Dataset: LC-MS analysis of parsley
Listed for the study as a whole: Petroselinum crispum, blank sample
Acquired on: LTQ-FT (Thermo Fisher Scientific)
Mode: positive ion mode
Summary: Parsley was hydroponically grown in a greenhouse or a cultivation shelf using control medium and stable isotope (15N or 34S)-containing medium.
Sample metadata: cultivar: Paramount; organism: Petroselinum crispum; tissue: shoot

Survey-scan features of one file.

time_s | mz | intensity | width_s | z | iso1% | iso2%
5503 | 183.0863 | 2.7e4 | 110 | 1 | 9 | -
5516 | 853.4947 | 4.3e4 | 49 | 1 | 49 | 15
5521 | 691.4420 | 2.4e4 | 53 | 1 | 40 | 9
5530 | 327.2714 | 2.5e4 | 98 | 1 | 9 | -
5548 | 684.4321 | 6.1e4 | 20 | 1 | 34 | 5
5605 | 751.3858 | 3.3e4 | 20 | 1 | 43 | 11
5630 | 398.1963 | 3.6e4 | 22 | 1 | 25 | -
5641 | 730.4742 | 4.8e4 | 31 | 1 | 41 | 9
5641 | 327.2714 | 2.5e4 | 93 | - | - | -
5648 | 618.4285 | 6.4e4 | 15 | 1 | 42 | 7
5654 | 635.4312 | 3.3e4 | 51 | - | - | -
5654 | 617.4205 | 3.1e4 | 53 | - | - | -
5667 | 279.1591 | 4.0e4 | 24 | 1 | 14 | -
5667 | 468.2383 | 3.3e4 | 24 | 1 | 26 | -
5670 | 351.1591 | 3.2e4 | 20 | 1 | 22 | -
5685 | 421.2011 | 4.7e4 | 29 | 1 | 27 | -
5707 | 646.4040 | 7.6e4 | 39 | 1 | 22 | 4
5707 | 716.4590 | 2.9e4 | 46 | 1 | 37 | 12
5714 | 703.4038 | 1.1e5 | 46 | 1 | 38 | 9
5716 | 698.4259 | 4.7e4 | 46 | 1 | 39 | 11
5718 | 1378.8663 | 2.4e4 | 35 | 1 | 87 | 39
5735 | 327.2715 | 2.5e4 | 61 | - | - | -
5738 | 287.0914 | 2.5e4 | 20 | - | - | -
5751 | 731.3777 | 3.7e4 | 24 | 1 | 47 | 9
5751 | 531.3684 | 3.4e4 | 19 | 1 | 30 | -
5751 | 715.4038 | 2.2e4 | 28 | 1 | 50 | -
5753 | 693.4216 | 9.3e4 | 22 | 1 | 38 | 7
5753 | 675.4111 | 2.5e4 | 19 | 1 | 45 | -
5755 | 353.2112 | 8.8e4 | 22 | 1 | 22 | -
5755 | 409.1777 | 5.7e4 | 24 | 1 | 22 | 7
5755 | 763.4187 | 4.1e4 | 20 | 1 | 49 | 11
5761 | 287.0914 | 2.6e4 | 22 | 1 | 22 | -
5790 | 327.2714 | 2.4e4 | 64 | - | - | -
5810 | 699.4516 | 3.7e4 | 38 | - | - | -
5834 | 826.4845 | 2.7e4 | 20 | 1 | 39 | -
5843 | 327.2715 | 2.5e4 | 116 | - | - | -
5854 | 473.3628 | 3.9e4 | 24 | 1 | 34 | -
5857 | 782.4579 | 1.1e5 | 20 | 1 | 38 | 7
5863 | 864.5272 | 5.4e4 | 20 | 1 | 56 | 16
5875 | 721.4050 | 2.8e4 | 24 | 1 | 36 | 11
5877 | 759.3612 | 3.8e4 | 20 | 1 | 35 | 18
5897 | 694.3824 | 2.7e4 | 23 | 1 | 28 | -
5899 | 715.3350 | 5.1e4 | 20 | 1 | 34 | 16
5899 | 677.3791 | 4.9e4 | 23 | 1 | 28 | 7
5899 | 864.5276 | 4.1e4 | 23 | 1 | 59 | 15
5901 | 796.5221 | 4.6e4 | 25 | 1 | 46 | 12
5912 | 409.2741 | 2.8e4 | 27 | 1 | 28 | -
5917 | 633.3530 | 5.5e4 | 24 | 1 | 23 | 8
5919 | 671.3088 | 6.2e4 | 19 | 1 | 32 | 13
5921 | 650.3598 | 3.3e4 | 24 | 1 | 24 | 9
5940 | 627.2826 | 8.2e4 | 21 | 1 | 20 | 13
5940 | 589.3265 | 5.5e4 | 21 | 1 | 19 | 8
5943 | 611.3083 | 3.3e4 | 21 | 1 | 22 | -
5958 | 590.3584 | 2.4e4 | 19 | 1 | 15 | -
5960 | 820.5594 | 2.2e4 | 27 | 1 | 59 | 18
5962 | 938.5650 | 1.1e5 | 25 | 1 | 53 | 15
5962 | 576.3425 | 5.8e4 | 21 | 1 | 20 | 13
5962 | 365.1993 | 4.3e4 | 19 | - | - | -
5962 | 903.5285 | 2.3e4 | 23 | 1 | 56 | 19
5964 | 794.5070 | 4.6e4 | 19 | 1 | 43 | 12
5972 | 633.4163 | 1.1e5 | 43 | 1 | 43 | 10
5972 | 299.2008 | 3.0e4 | 44 | - | - | -
5972 | 581.6018 | 2.5e4 | 16 | - | - | -
5972 | 601.4175 | 2.4e4 | 54 | 1 | 21 | -
5974 | 526.2109 | 2.2e4 | 12 | - | - | -
5976 | 524.2537 | 2.2e4 | 21 | - | - | -
5980 | 518.2885 | 7.5e4 | 25 | - | - | -
5980 | 546.3319 | 4.5e4 | 23 | 1 | 16 | 11
5980 | 519.2956 | 4.5e4 | 33 | - | - | -
5980 | 483.2632 | 3.0e4 | 23 | 1 | 18 | -
5980 | 540.2282 | 2.8e4 | 21 | - | - | -
5980 | 581.6102 | 2.3e4 | 13 | - | - | -
5982 | 321.1731 | 7.9e4 | 23 | 1 | 14 | -
5984 | 532.3161 | 1.2e5 | 23 | 1 | 16 | 8
5984 | 581.4000 | 5.2e4 | 61 | - | - | -
5997 | 502.3052 | 4.2e4 | 10 | 1 | 16 | -
6001 | 277.1467 | 8.0e4 | 17 | 1 | 11 | -
6001 | 496.2065 | 2.8e4 | 15 | - | - | -
6003 | 367.1970 | 5.5e4 | 21 | 1 | 17 | 15
6003 | 712.4646 | 4.0e4 | 21 | 1 | 48 | -
6003 | 526.2270 | 2.6e4 | 27 | - | - | -
6003 | 666.6049 | 2.4e4 | 56 | 1 | 47 | -
6005 | 475.2724 | 1.1e5 | 23 | - | - | -
6005 | 938.5648 | 9.7e4 | 25 | 1 | 50 | 17
6005 | 566.3121 | 7.6e4 | 15 | 1 | 37 | 10
6005 | 480.2280 | 2.3e4 | 19 | - | - | -
6007 | 502.3053 | 5.4e4 | 12 | 1 | 18 | 10
6007 | 583.4155 | 2.6e4 | 23 | 1 | 44 | -
6009 | 815.4358 | 3.6e4 | 14 | 1 | 39 | -
6009 | 650.0455 | 2.2e4 | 25 | - | - | -
6011 | 600.4208 | 2.6e4 | 19 | 1 | 49 | -
6013 | 444.2632 | 6.2e4 | 14 | 1 | 20 | -
6013 | 458.2789 | 4.3e4 | 12 | - | - | -
6013 | 430.2398 | 3.3e4 | 14 | - | - | -
6013 | 758.5064 | 3.1e4 | 17 | 1 | 35 | -
6013 | 756.5550 | 2.2e4 | 67 | - | - | -
6016 | 526.2345 | 2.5e4 | 12 | - | - | -
6016 | 299.2007 | 2.3e4 | 29 | - | - | -
6018 | 606.3529 | 2.3e4 | 13 | - | - | -
6020 | 651.1570 | 8.2e4 | 82 | 1 | 29 | 8
6020 | 420.1936 | 3.1e4 | 13 | - | - | -
6020 | 526.2225 | 2.2e4 | 35 | - | - | -
6022 | 1016.6070 | 4.4e4 | 13 | 1 | 62 | 33
6026 | 581.5883 | 2.9e4 | 15 | - | - | -
6026 | 562.3266 | 2.9e4 | 17 | - | - | -
6026 | 650.0078 | 2.7e4 | 13 | - | - | -
6026 | 526.1979 | 2.6e4 | 17 | - | - | -
6026 | 613.8936 | 2.2e4 | 6 | - | - | -
6030 | 618.4291 | 6.8e4 | 15 | 1 | 35 | -
6030 | 581.6032 | 3.4e4 | 9 | - | - | -
6030 | 613.9103 | 2.6e4 | 6 | - | - | -
6035 | 581.6285 | 3.2e4 | 21 | - | - | -
6035 | 993.5092 | 2.9e4 | 13 | 1 | 77 | 22
6037 | 747.4095 | 1.0e5 | 21 | 1 | 40 | 11
6037 | 691.4429 | 8.1e4 | 19 | 1 | 40 | -
6037 | 866.5492 | 5.1e4 | 23 | 1 | 40 | 17
6037 | 650.0535 | 2.8e4 | 19 | - | - | -
6037 | 526.2365 | 2.7e4 | 21 | - | - | -
6037 | 613.9402 | 2.4e4 | 21 | - | - | -
6039 | 673.4323 | 5.2e4 | 19 | 1 | 47 | -
6039 | 266.2328 | 2.4e4 | 48 | - | - | -
6041 | 731.4357 | 6.0e4 | 21 | 1 | 37 | -
6041 | 726.4546 | 4.5e4 | 21 | 1 | 38 | -
6041 | 581.6188 | 3.4e4 | 17 | - | - | -
6041 | 529.3895 | 3.2e4 | 19 | 1 | 38 | -
6041 | 615.3883 | 3.1e4 | 40 | 1 | 41 | 16
6041 | 600.4191 | 3.0e4 | 21 | 1 | 42 | -
6041 | 526.2264 | 2.9e4 | 11 | - | - | -
6041 | 650.0424 | 2.7e4 | 17 | - | - | -
6041 | 299.2007 | 2.6e4 | 15 | 2 | 41 | -
6041 | 613.9298 | 2.4e4 | 15 | - | - | -
6041 | 690.6686 | 2.2e4 | 15 | - | - | -
6043 | 818.5437 | 3.5e4 | 17 | 1 | 54 | -
6045 | 949.4834 | 7.5e4 | 13 | 1 | 59 | 24
6045 | 552.3329 | 3.8e4 | 13 | 1 | 32 | -
6051 | 421.2014 | 3.4e4 | 17 | 1 | 31 | -
6053 | 721.4529 | 3.3e4 | 17 | 1 | 43 | -
6053 | 581.5908 | 2.4e4 | 13 | - | - | -
6058 | 867.5006 | 4.5e4 | 10 | 1 | 46 | -
6058 | 889.4829 | 4.0e4 | 10 | 1 | 43 | -
6058 | 526.2285 | 2.9e4 | 23 | - | - | -
6060 | 599.2809 | 2.7e4 | 12 | 1 | 56 | -
6062 | 581.6100 | 3.1e4 | 14 | - | - | -
6062 | 526.2210 | 3.0e4 | 14 | - | - | -
6062 | 650.0348 | 2.9e4 | 12 | - | - | -
6064 | 617.4213 | 5.9e4 | 14 | - | - | -
6064 | 580.3279 | 4.5e4 | 12 | 1 | 39 | -
6064 | 552.3328 | 2.4e4 | 12 | - | - | -
6070 | 840.5317 | 3.4e4 | 10 | 1 | 47 | -
6070 | 854.5177 | 2.3e4 | 14 | 1 | 57 | 20
6072 | 845.4570 | 9.6e4 | 14 | 1 | 45 | 13
6072 | 823.4749 | 9.1e4 | 14 | 1 | 41 | 9
6072 | 841.4375 | 2.8e4 | 12 | - | - | -
6074 | 690.6381 | 2.2e4 | 10 | - | - | -
6078 | 526.1988 | 3.3e4 | 17 | - | - | -
6080 | 728.5242 | 3.9e4 | 92 | 1 | 44 | -
6082 | 526.2335 | 3.9e4 | 21 | - | - | -
6082 | 650.0531 | 3.3e4 | 15 | - | - | -
6082 | 613.9401 | 3.1e4 | 14 | - | - | -
6082 | 736.7251 | 2.5e4 | 16 | - | - | -
6082 | 480.4804 | 2.4e4 | 9 | - | - | -
6083 | 817.3713 | 4.0e4 | 12 | 1 | 34 | -
6083 | 205.1945 | 3.1e4 | 9 | - | - | -
6083 | 690.6653 | 2.4e4 | 15 | - | - | -
6083 | 824.5065 | 2.4e4 | 12 | 1 | 51 | -
6085 | 810.4909 | 6.6e4 | 13 | 1 | 50 | -
6085 | 689.3980 | 6.1e4 | 12 | 1 | 25 | -
6085 | 205.1952 | 5.7e4 | 13 | 1 | 22 | -
6085 | 863.5179 | 3.4e4 | 12 | 1 | 43 | -
6085 | 634.3937 | 2.6e4 | 15 | 2 | 89 | -
6085 | 1105.0358 | 2.6e4 | 15 | - | - | -
6087 | 375.2688 | 3.8e4 | 12 | 1 | 32 | -
6091 | 794.5077 | 9.9e4 | 11 | 1 | 49 | -
6091 | 405.2067 | 3.8e4 | 13 | - | - | -
6091 | 612.3802 | 2.5e4 | 7 | 2 | 67 | -
6093 | 581.6220 | 2.7e4 | 23 | - | - | -
6093 | 736.7092 | 2.3e4 | 19 | - | - | -
6093 | 613.9478 | 2.2e4 | 9 | - | - | -
6093 | 526.2446 | 2.2e4 | 25 | - | - | -
6095 | 583.4372 | 3.9e4 | 13 | 1 | 52 | -
6097 | 745.4916 | 8.8e4 | 11 | 1 | 50 | 13
6097 | 581.6064 | 5.5e4 | 23 | - | - | -
6097 | 650.0286 | 4.8e4 | 36 | - | - | -
6097 | 526.2167 | 4.8e4 | 23 | - | - | -
6097 | 613.9169 | 3.8e4 | 25 | - | - | -
6097 | 690.6540 | 3.6e4 | 15 | - | - | -
6097 | 1381.2679 | 3.5e4 | 28 | - | - | -
6097 | 480.4592 | 3.4e4 | 23 | - | - | -
6097 | 552.5249 | 2.9e4 | 36 | - | - | -
6099 | 780.4809 | 5.5e4 | 11 | 1 | 44 | -
6099 | 836.5076 | 4.7e4 | 11 | 1 | 36 | -
6099 | 550.3177 | 4.7e4 | 16 | 1 | 47 | -
6099 | 819.4916 | 4.6e4 | 11 | 1 | 62 | -
6099 | 336.3266 | 3.5e4 | 16 | - | - | -
6099 | 805.4756 | 3.3e4 | 13 | 1 | 55 | -
6099 | 822.4913 | 3.2e4 | 13 | 1 | 28 | -
6099 | 573.3317 | 2.8e4 | 13 | - | - | -
6099 | 794.4600 | 2.5e4 | 13 | - | - | -
6099 | 150.4936 | 2.5e4 | 11 | - | - | -
6100 | 267.2110 | 2.6e4 | 15 | - | - | -
